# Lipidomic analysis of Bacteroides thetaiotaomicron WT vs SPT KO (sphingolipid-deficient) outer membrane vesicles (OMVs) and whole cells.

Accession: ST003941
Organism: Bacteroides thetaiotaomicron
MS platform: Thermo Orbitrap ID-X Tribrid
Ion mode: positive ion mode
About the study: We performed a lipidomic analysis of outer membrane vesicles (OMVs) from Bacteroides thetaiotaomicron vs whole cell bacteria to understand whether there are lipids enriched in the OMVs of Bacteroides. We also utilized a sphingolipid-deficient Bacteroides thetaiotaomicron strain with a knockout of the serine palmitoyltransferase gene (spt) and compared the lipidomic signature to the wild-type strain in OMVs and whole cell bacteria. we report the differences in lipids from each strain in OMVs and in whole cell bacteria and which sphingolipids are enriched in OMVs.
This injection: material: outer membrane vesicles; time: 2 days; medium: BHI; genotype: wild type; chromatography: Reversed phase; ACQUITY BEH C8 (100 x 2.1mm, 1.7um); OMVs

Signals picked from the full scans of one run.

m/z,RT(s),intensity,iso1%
520.827,521,7.3e4,-
572.825,521,6.4e4,-
306.893,521,6.2e4,-
538.514,521,3.2e5,-
281.295,521,2.1e5,19
677.409,521,1.5e5,-
346.908,521,1.2e5,-
621.488,521,1.1e5,-
866.444,521,1.0e5,-
955.844,521,9.5e4,-
434.882,521,8.9e4,-
424.364,521,8.1e4,-
410.851,521,7.9e4,-
372.907,521,7.8e4,-
582.594,521,7.7e4,-
452.395,521,6.6e4,-
299.306,521,6.2e4,-
518.854,521,5.9e4,-
1085.977,521,5.9e4,-
502.374,521,5.6e4,-
456.883,521,5.6e4,-
567.375,521,5.4e4,-
256.965,521,5.3e4,-
418.880,521,5.0e4,-
672.454,522,1.3e5,39
568.578,522,8.5e4,-
402.853,522,8.1e4,-
610.624,522,7.9e4,-
490.822,522,6.5e4,-
818.732,522,6.4e4,-
304.285,522,6.3e4,-
313.911,522,6.2e4,-
682.801,522,6.1e4,-
324.952,522,5.9e4,-
564.826,522,5.5e4,-
316.953,522,4.9e4,-
450.866,522,4.8e4,-
417.870,522,9.8e4,-
478.839,522,8.1e4,-
485.857,522,6.4e4,-
541.434,522,6.0e4,-
583.513,523,6.8e4,-
550.629,523,6.0e4,-
440.872,523,4.9e4,-
1099.993,523,2.8e5,69
700.584,524,2.1e5,42
721.504,524,1.6e5,55
705.539,524,1.6e5,70
789.492,524,7.7e4,-
727.521,524,7.2e4,42
665.547,524,7.3e4,38
1194.819,524,5.7e4,108
585.449,524,3.1e5,46
529.462,524,1.4e5,41
575.465,524,1.1e5,36
473.399,524,4.9e4,-
615.460,525,1.2e5,48
850.252,526,1.6e5,73
604.530,526,1.3e5,41
1150.965,526,5.5e4,-
541.483,527,1.5e5,39
549.536,527,1.4e5,36
625.435,527,5.2e4,48
579.439,527,3.1e5,39
712.572,528,1.4e5,45
569.454,529,2.2e5,49
578.660,531,5.0e4,-
470.840,532,8.5e4,-
585.533,532,2.2e5,39
596.525,534,2.5e5,43
565.558,534,6.1e4,-
658.562,534,6.6e4,46
740.521,535,5.3e4,-
760.585,535,1.5e5,44
738.588,536,1.1e5,45
456.864,536,6.5e4,-
609.604,536,1.9e5,34
728.520,537,7.7e4,49
859.606,538,9.2e4,-
700.234,538,8.9e4,-
701.235,538,6.5e4,-
702.232,538,5.0e4,-
798.646,538,6.7e4,56
589.480,539,3.0e5,39
584.525,539,9.2e4,-
768.635,540,6.9e4,52
790.249,540,6.4e4,59
313.274,541,3.1e5,21
299.258,541,2.7e5,22
1131.972,542,3.4e5,76
593.454,542,2.7e5,34
555.499,542,1.3e5,29
691.425,542,5.2e4,63
936.750,542,8.3e4,-
860.610,543,5.6e4,-
572.450,543,5.3e4,-
786.601,543,8.2e4,59
469.329,543,6.7e4,-
659.288,544,5.6e4,-
768.635,545,1.2e5,56
